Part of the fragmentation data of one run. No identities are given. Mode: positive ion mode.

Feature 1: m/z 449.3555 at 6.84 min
449.3556 = 1.00 | 447.4629 = 0.01 | 447.3572 = 0.12 | 447.2697 = 0.01 | 446.3342 = 0.05 | 446.2831 = 0.02 | 405.3061 = 0.01 | 378.3093 = 0.02 | 338.2300 = 0.02 | 337.2266 = 0.07 | 223.1139 = 0.01 | 205.0665 = 0.01 | 187.0544 = 0.01 | 169.0254 = 0.01 | 163.1246 = 0.02 | 161.1085 = 0.02 | 159.0934 = 0.02 | 149.1097 = 0.02 | 149.0007 = 0.10 | 123.0923 = 0.01 | 121.0774 = 0.01 | 95.0561 = 0.02

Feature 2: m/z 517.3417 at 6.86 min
515.3866 = 0.26 | 514.4352 = 0.01 | 514.4042 = 0.01 | 477.3636 = 0.02 | 378.1854 = 0.03 | 377.1803 = 0.18 | 299.0499 = 0.01 | 269.0433 = 0.01 | 259.1176 = 0.01 | 253.0374 = 0.01 | 252.0358 = 0.13 | 251.0324 = 1.00 | 233.0187 = 0.01 | 163.0903 = 0.01 | 153.0468 = 0.01 | 135.0920 = 0.02 | 123.0897 = 0.01 | 85.0702 = 0.01 | 71.0523 = 0.02

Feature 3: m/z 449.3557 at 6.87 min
449.3556 = 1.00 | 447.3620 = 0.15 | 447.2740 = 0.02 | 446.3376 = 0.04 | 429.3273 = 0.02 | 397.3749 = 0.02 | 338.2322 = 0.02 | 337.2231 = 0.04 | 261.1503 = 0.01 | 217.1759 = 0.02 | 187.1329 = 0.01 | 187.0164 = 0.02 | 171.0971 = 0.01 | 169.0257 = 0.01 | 149.1085 = 0.01 | 149.0002 = 0.11 | 135.0949 = 0.02 | 133.0752 = 0.02 | 123.0911 = 0.03 | 121.0732 = 0.02 | 119.0580 = 0.01 | 109.0733 = 0.04

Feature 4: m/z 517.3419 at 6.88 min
515.3808 = 0.24 | 514.3846 = 0.01 | 477.3651 = 0.02 | 475.3416 = 0.01 | 379.1899 = 0.01 | 378.1840 = 0.04 | 377.1800 = 0.13 | 299.0498 = 0.03 | 269.0420 = 0.02 | 263.1476 = 0.02 | 253.0363 = 0.01 | 252.0359 = 0.15 | 251.0319 = 1.00 | 163.0900 = 0.03 | 149.1086 = 0.01 | 149.0229 = 0.01 | 135.0908 = 0.02 | 123.0540 = 0.01 | 119.0579 = 0.01 | 109.0737 = 0.01 | 85.0697 = 0.02 | 71.0523 = 0.02

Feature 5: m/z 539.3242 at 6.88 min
539.3234 = 1.00 | 537.4120 = 0.10 | 537.2554 = 0.04 | 536.4061 = 0.09 | 494.4139 = 0.04 | 493.4137 = 0.07 | 417.1749 = 0.03 | 400.1645 = 0.19 | 399.1623 = 0.83 | 311.2769 = 0.04 | 299.0517 = 0.03 | 251.1172 = 0.03 | 237.0928 = 0.06 | 225.0319 = 0.03 | 223.1171 = 0.05 | 161.1098 = 0.04 | 152.0492 = 0.03 | 151.1234 = 0.04 | 123.0884 = 0.03 | 121.0756 = 0.04 | 109.0712 = 0.03 | 97.0740 = 0.03

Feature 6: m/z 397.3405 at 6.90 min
397.3401 = 0.47 | 395.3398 = 1.00 | 394.3396 = 0.43 | 271.1935 = 0.11 | 187.1293 = 0.08 | 173.1107 = 0.07 | 159.0936 = 0.08 | 158.0155 = 0.06 | 145.0772 = 0.11 | 135.0742 = 0.06 | 134.0713 = 0.17 | 125.1058 = 0.08 | 123.0542 = 0.12 | 119.0585 = 0.06 | 110.0402 = 0.06 | 109.0362 = 0.90 | 105.0415 = 0.06 | 97.0349 = 0.74 | 95.0560 = 0.06 | 83.0524 = 0.12 | 81.0379 = 0.11 | 69.0363 = 0.17

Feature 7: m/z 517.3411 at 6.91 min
515.3743 = 0.45 | 514.4091 = 0.02 | 486.3894 = 0.02 | 478.3751 = 0.01 | 477.3657 = 0.03 | 378.1851 = 0.06 | 377.1803 = 0.22 | 299.0526 = 0.02 | 269.0430 = 0.02 | 263.1472 = 0.03 | 253.0347 = 0.02 | 252.0357 = 0.13 | 251.0319 = 1.00 | 239.0727 = 0.02 | 237.0952 = 0.02 | 163.0889 = 0.05 | 149.0201 = 0.01 | 135.0921 = 0.04 | 123.0137 = 0.01 | 109.0743 = 0.02 | 107.0566 = 0.03 | 97.0339 = 0.01

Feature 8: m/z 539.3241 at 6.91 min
539.3236 = 1.00 | 537.4263 = 0.11 | 537.3896 = 0.15 | 537.3418 = 0.07 | 537.2639 = 0.06 | 536.4324 = 0.08 | 536.3915 = 0.08 | 493.4152 = 0.07 | 426.3322 = 0.06 | 400.1643 = 0.23 | 399.1631 = 0.65 | 285.0009 = 0.05 | 259.0950 = 0.05 | 237.0926 = 0.05 | 235.1199 = 0.05 | 211.1327 = 0.06 | 181.0611 = 0.05 | 173.1111 = 0.05 | 123.0151 = 0.05 | 111.0889 = 0.05 | 109.0714 = 0.06 | 95.0556 = 0.07

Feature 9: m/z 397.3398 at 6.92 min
397.3398 = 0.58 | 395.3399 = 0.36 | 394.3380 = 0.15 | 327.2570 = 0.05 | 271.1929 = 0.05 | 159.0953 = 0.05 | 149.1083 = 0.06 | 145.0764 = 0.07 | 135.0916 = 0.05 | 134.0721 = 0.06 | 133.0769 = 0.06 | 125.1060 = 0.07 | 123.0542 = 0.08 | 121.0750 = 0.05 | 110.0402 = 0.07 | 109.0367 = 1.00 | 98.0398 = 0.06 | 97.0348 = 0.71 | 95.0549 = 0.07 | 83.0533 = 0.20 | 81.0377 = 0.08 | 69.0356 = 0.23

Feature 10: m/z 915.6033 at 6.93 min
915.6044 = 0.53 | 913.7072 = 0.18 | 912.7029 = 0.25 | 870.5598 = 0.09 | 869.5626 = 0.13 | 855.5850 = 0.03 | 639.3130 = 0.05 | 638.3053 = 0.29 | 637.3016 = 0.68 | 636.2941 = 0.13 | 593.2662 = 0.06 | 592.2634 = 0.35 | 591.2597 = 1.00 | 578.2849 = 0.06 | 577.2797 = 0.19 | 559.2320 = 0.07 | 549.2484 = 0.03 | 532.2435 = 0.03 | 531.2376 = 0.11 | 225.1526 = 0.06 | 224.1481 = 0.21 | 210.1319 = 0.03

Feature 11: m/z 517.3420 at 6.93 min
515.4496 = 0.07 | 515.3674 = 0.79 | 514.4244 = 0.05 | 514.3842 = 0.06 | 479.3802 = 0.03 | 477.3678 = 0.09 | 378.1816 = 0.06 | 377.1806 = 0.18 | 299.0502 = 0.05 | 281.0378 = 0.03 | 263.1471 = 0.06 | 252.0361 = 0.15 | 251.0320 = 1.00 | 239.0769 = 0.03 | 237.0601 = 0.04 | 219.9815 = 0.03 | 163.0894 = 0.05 | 135.0903 = 0.06 | 127.0852 = 0.03 | 121.0749 = 0.04 | 85.0689 = 0.03 | 69.0363 = 0.03

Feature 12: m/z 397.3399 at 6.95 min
397.3401 = 0.52 | 395.3410 = 0.17 | 394.3417 = 0.08 | 327.2598 = 0.05 | 271.1928 = 0.06 | 161.1107 = 0.04 | 159.0947 = 0.05 | 149.1083 = 0.05 | 145.0779 = 0.05 | 125.1057 = 0.08 | 123.0906 = 0.05 | 123.0543 = 0.13 | 110.0408 = 0.10 | 109.0721 = 0.04 | 109.0367 = 1.00 | 98.0387 = 0.06 | 97.0351 = 0.72 | 95.0561 = 0.05 | 83.0538 = 0.19 | 81.0376 = 0.08 | 79.0220 = 0.04 | 69.0358 = 0.24

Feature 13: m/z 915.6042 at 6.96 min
915.6039 = 0.57 | 913.7061 = 0.20 | 912.7058 = 0.28 | 870.5553 = 0.08 | 869.5630 = 0.15 | 639.3078 = 0.08 | 638.3036 = 0.30 | 637.3016 = 0.80 | 636.2905 = 0.16 | 593.2626 = 0.11 | 592.2631 = 0.46 | 591.2596 = 1.00 | 590.2540 = 0.04 | 578.2834 = 0.09 | 577.2791 = 0.17 | 560.2361 = 0.05 | 559.2344 = 0.09 | 532.2399 = 0.06 | 531.2388 = 0.10 | 515.2449 = 0.04 | 224.1477 = 0.24 | 210.1285 = 0.06

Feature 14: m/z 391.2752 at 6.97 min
391.2759 = 0.72 | 389.2935 = 0.16 | 389.2072 = 0.06 | 388.2907 = 0.08 | 323.2489 = 0.03 | 322.2412 = 0.05 | 312.3155 = 0.04 | 251.1547 = 0.03 | 251.0287 = 0.04 | 250.1455 = 0.03 | 226.0309 = 0.04 | 208.0957 = 0.03 | 185.1134 = 0.03 | 177.0674 = 0.03 | 167.0074 = 0.04 | 163.0889 = 0.03 | 159.0960 = 0.04 | 150.0027 = 0.16 | 149.0005 = 1.00 | 134.0718 = 0.16 | 122.0713 = 0.03 | 81.0355 = 0.04

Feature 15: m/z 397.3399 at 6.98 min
397.3389 = 0.49 | 395.3401 = 0.07 | 394.3383 = 0.05 | 327.2572 = 0.05 | 271.1921 = 0.05 | 253.1790 = 0.03 | 161.1109 = 0.04 | 149.1083 = 0.03 | 147.0930 = 0.05 | 145.0768 = 0.04 | 135.0916 = 0.03 | 125.1056 = 0.08 | 123.0542 = 0.11 | 110.0410 = 0.08 | 109.0368 = 1.00 | 98.0389 = 0.05 | 97.0350 = 0.79 | 95.0558 = 0.05 | 83.0537 = 0.17 | 81.0377 = 0.09 | 79.0210 = 0.04 | 69.0358 = 0.21

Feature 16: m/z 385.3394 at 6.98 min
385.3387 = 0.42 | 383.3221 = 0.11 | 367.3267 = 0.11 | 255.1975 = 0.05 | 241.1786 = 0.05 | 213.1464 = 0.05 | 177.1071 = 0.05 | 163.0894 = 0.06 | 161.1102 = 0.05 | 159.0948 = 0.08 | 149.1095 = 0.08 | 147.0929 = 0.05 | 145.0775 = 0.05 | 133.0760 = 0.05 | 123.0538 = 0.18 | 121.0747 = 0.05 | 110.0403 = 0.07 | 109.0729 = 0.06 | 109.0367 = 1.00 | 97.0349 = 0.62 | 95.0554 = 0.07 | 81.0375 = 0.07

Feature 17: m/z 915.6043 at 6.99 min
915.6048 = 0.57 | 913.7075 = 0.16 | 912.7064 = 0.30 | 870.5603 = 0.09 | 869.5623 = 0.14 | 639.3040 = 0.06 | 638.3040 = 0.23 | 637.3015 = 0.66 | 636.2958 = 0.16 | 609.3314 = 0.03 | 593.2639 = 0.08 | 592.2629 = 0.40 | 591.2590 = 1.00 | 578.2800 = 0.09 | 577.2794 = 0.25 | 559.2366 = 0.05 | 549.2478 = 0.04 | 531.2415 = 0.11 | 262.1265 = 0.03 | 225.1504 = 0.04 | 224.1473 = 0.23 | 210.1316 = 0.06

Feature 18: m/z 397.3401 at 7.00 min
397.3397 = 0.43 | 395.3367 = 0.03 | 327.2591 = 0.04 | 271.1932 = 0.04 | 253.1805 = 0.04 | 159.0944 = 0.04 | 147.0931 = 0.04 | 135.0921 = 0.04 | 133.0764 = 0.03 | 125.1069 = 0.06 | 123.0538 = 0.12 | 110.0406 = 0.07 | 109.0731 = 0.04 | 109.0367 = 1.00 | 107.0579 = 0.03 | 98.0384 = 0.06 | 97.0350 = 0.75 | 95.0559 = 0.04 | 83.0539 = 0.17 | 83.0172 = 0.03 | 81.0373 = 0.06 | 69.0358 = 0.22

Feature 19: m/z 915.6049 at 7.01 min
915.6023 = 0.60 | 913.7076 = 0.20 | 913.6088 = 0.04 | 912.7052 = 0.25 | 912.6305 = 0.04 | 870.5616 = 0.10 | 869.5636 = 0.15 | 639.3105 = 0.08 | 638.3054 = 0.33 | 637.3019 = 0.74 | 636.2954 = 0.17 | 609.3318 = 0.05 | 593.2621 = 0.07 | 592.2633 = 0.46 | 591.2592 = 1.00 | 578.2840 = 0.10 | 577.2812 = 0.26 | 559.2328 = 0.08 | 532.2411 = 0.05 | 531.2348 = 0.09 | 225.1514 = 0.06 | 224.1485 = 0.29

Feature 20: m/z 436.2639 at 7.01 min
436.2646 = 0.37 | 434.3381 = 0.21 | 434.2834 = 0.17 | 433.3457 = 0.08 | 397.3399 = 0.39 | 295.2172 = 0.10 | 294.2075 = 0.35 | 177.1432 = 0.08 | 151.1254 = 0.07 | 146.0930 = 0.13 | 137.1099 = 0.10 | 123.0904 = 0.12 | 121.0745 = 0.13 | 114.1000 = 0.38 | 109.0713 = 0.11 | 109.0366 = 0.13 | 101.0855 = 0.11 | 100.0824 = 1.00 | 97.0357 = 0.16 | 95.0549 = 0.07 | 85.0565 = 0.07 | 81.0399 = 0.10

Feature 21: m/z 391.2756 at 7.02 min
391.2744 = 0.62 | 389.2970 = 0.17 | 389.2543 = 0.05 | 389.2217 = 0.06 | 388.2914 = 0.14 | 388.2526 = 0.08 | 323.2480 = 0.05 | 322.2417 = 0.08 | 312.3118 = 0.03 | 207.0970 = 0.03 | 167.0121 = 0.03 | 150.0028 = 0.09 | 148.9999 = 1.00 | 135.0920 = 0.04 | 134.0713 = 0.08 | 123.0537 = 0.07 | 105.0419 = 0.03 | 95.0554 = 0.06 | 93.0402 = 0.04

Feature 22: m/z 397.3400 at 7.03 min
397.3391 = 0.54 | 395.3449 = 0.05 | 394.3397 = 0.04 | 327.2580 = 0.04 | 271.1922 = 0.07 | 187.1292 = 0.04 | 161.1095 = 0.04 | 159.0944 = 0.04 | 147.0933 = 0.05 | 145.0775 = 0.03 | 135.0923 = 0.04 | 125.1064 = 0.08 | 123.0540 = 0.11 | 110.0401 = 0.09 | 109.0366 = 1.00 | 103.9975 = 0.04 | 98.0383 = 0.05 | 97.0350 = 0.70 | 95.0558 = 0.04 | 83.0537 = 0.14 | 81.0373 = 0.04 | 69.0360 = 0.23

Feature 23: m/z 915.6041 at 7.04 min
915.6024 = 0.55 | 913.7055 = 0.17 | 912.7057 = 0.22 | 870.5689 = 0.07 | 869.5587 = 0.14 | 639.3046 = 0.06 | 638.3031 = 0.32 | 637.3021 = 0.68 | 636.2950 = 0.17 | 593.2672 = 0.09 | 592.2612 = 0.43 | 591.2589 = 1.00 | 590.2518 = 0.04 | 578.2833 = 0.07 | 577.2794 = 0.23 | 560.2329 = 0.04 | 559.2319 = 0.11 | 549.2468 = 0.05 | 531.2358 = 0.10 | 225.1520 = 0.12 | 224.1479 = 0.45 | 210.1320 = 0.05

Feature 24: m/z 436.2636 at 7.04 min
436.2688 = 0.30 | 434.3365 = 0.20 | 434.2747 = 0.16 | 433.3318 = 0.09 | 416.3223 = 0.07 | 397.3385 = 0.28 | 306.2103 = 0.07 | 295.2126 = 0.09 | 294.2093 = 0.42 | 191.1572 = 0.06 | 177.1426 = 0.09 | 163.1247 = 0.06 | 149.1087 = 0.08 | 146.0928 = 0.10 | 137.1067 = 0.06 | 135.0905 = 0.09 | 114.1001 = 0.27 | 109.0728 = 0.09 | 109.0368 = 0.17 | 101.0870 = 0.09 | 100.0829 = 1.00 | 95.0574 = 0.08

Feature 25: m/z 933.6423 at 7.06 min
933.6381 = 0.57 | 931.5987 = 0.55 | 653.2961 = 0.43 | 624.3520 = 0.33 | 623.3521 = 1.00 | 621.3349 = 0.64 | 608.3300 = 0.39 | 607.3526 = 0.34 | 605.3406 = 0.22 | 576.3351 = 0.41 | 520.2732 = 0.22 | 503.3051 = 0.25 | 420.2517 = 0.25 | 391.2160 = 0.26 | 334.2254 = 0.36 | 306.1561 = 0.42 | 293.1122 = 0.24 | 277.1752 = 0.23 | 237.0820 = 0.25 | 224.1468 = 0.26 | 206.1335 = 0.35 | 181.0147 = 0.33

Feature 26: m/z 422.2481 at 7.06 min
422.2497 = 0.19 | 420.3214 = 0.08 | 420.2667 = 0.09 | 405.3465 = 0.07 | 398.3013 = 0.08 | 385.3421 = 0.09 | 285.2096 = 0.04 | 187.1280 = 0.05 | 160.1109 = 0.06 | 149.1090 = 0.06 | 135.0906 = 0.07 | 133.0765 = 0.07 | 123.0896 = 0.04 | 121.0749 = 0.11 | 119.0573 = 0.04 | 115.1037 = 0.10 | 114.1002 = 1.00 | 109.0729 = 0.11 | 109.0360 = 0.08 | 107.0573 = 0.05 | 100.0829 = 0.07 | 95.0563 = 0.05

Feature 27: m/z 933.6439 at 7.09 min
933.6430 = 0.40 | 931.6019 = 0.34 | 653.2935 = 0.25 | 624.3544 = 0.42 | 623.3521 = 1.00 | 621.3351 = 0.79 | 608.3280 = 0.47 | 607.3565 = 0.42 | 576.3354 = 0.59 | 520.2726 = 0.36 | 503.3049 = 0.24 | 420.2531 = 0.27 | 418.2504 = 0.37 | 381.1677 = 0.26 | 334.2267 = 0.52 | 333.2417 = 0.32 | 306.1579 = 0.55 | 293.1110 = 0.31 | 237.0814 = 0.27 | 213.0070 = 0.34 | 206.1328 = 0.42 | 181.0149 = 0.60

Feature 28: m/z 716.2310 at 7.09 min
714.4481 = 0.45 | 668.4446 = 0.15 | 667.2694 = 0.15 | 593.2307 = 0.19 | 430.0829 = 0.15 | 429.0830 = 0.35 | 402.2615 = 0.22 | 401.2601 = 0.79 | 371.0913 = 0.23 | 361.0184 = 0.15 | 360.0205 = 0.17 | 359.0209 = 0.52 | 357.0594 = 0.20 | 356.0606 = 0.38 | 355.0611 = 1.00 | 341.0100 = 0.17 | 300.0511 = 0.13 | 299.0508 = 0.40 | 284.9977 = 0.28 | 238.0647 = 0.18 | 237.0635 = 0.95 | 223.0465 = 0.20

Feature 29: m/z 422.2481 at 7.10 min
422.2449 = 0.20 | 420.3202 = 0.09 | 420.2643 = 0.08 | 420.2292 = 0.04 | 419.4029 = 0.04 | 405.3459 = 0.05 | 398.2987 = 0.09 | 385.3392 = 0.09 | 285.2108 = 0.05 | 185.1140 = 0.04 | 160.1112 = 0.04 | 149.1089 = 0.06 | 137.1099 = 0.05 | 135.0934 = 0.07 | 123.0909 = 0.07 | 115.1039 = 0.08 | 114.1000 = 1.00 | 109.0735 = 0.06 | 109.0362 = 0.04 | 107.0566 = 0.06 | 100.0822 = 0.04 | 95.0564 = 0.05

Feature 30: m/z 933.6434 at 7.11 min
933.6463 = 0.28 | 931.6018 = 0.27 | 624.3538 = 0.39 | 623.3519 = 1.00 | 622.3383 = 0.28 | 621.3362 = 0.73 | 608.3273 = 0.50 | 607.3550 = 0.32 | 576.3365 = 0.46 | 520.2738 = 0.28 | 503.3052 = 0.35 | 420.2537 = 0.27 | 418.2514 = 0.27 | 334.2270 = 0.47 | 333.2401 = 0.26 | 306.1571 = 0.45 | 293.1126 = 0.24 | 269.0738 = 0.23 | 237.0822 = 0.28 | 213.0066 = 0.28 | 206.1340 = 0.37 | 181.0140 = 0.58

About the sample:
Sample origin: Lyngbya sp.
MS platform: impact HD
Material: cyanobacterial biomass
Setting: Papua New Guinea
Shrimp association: shrimp
Extract: dichloromethane-methanol (2:1)
Latitude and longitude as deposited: 10.26 S, 150.77 E
Title: Moorena bouillonii extracts
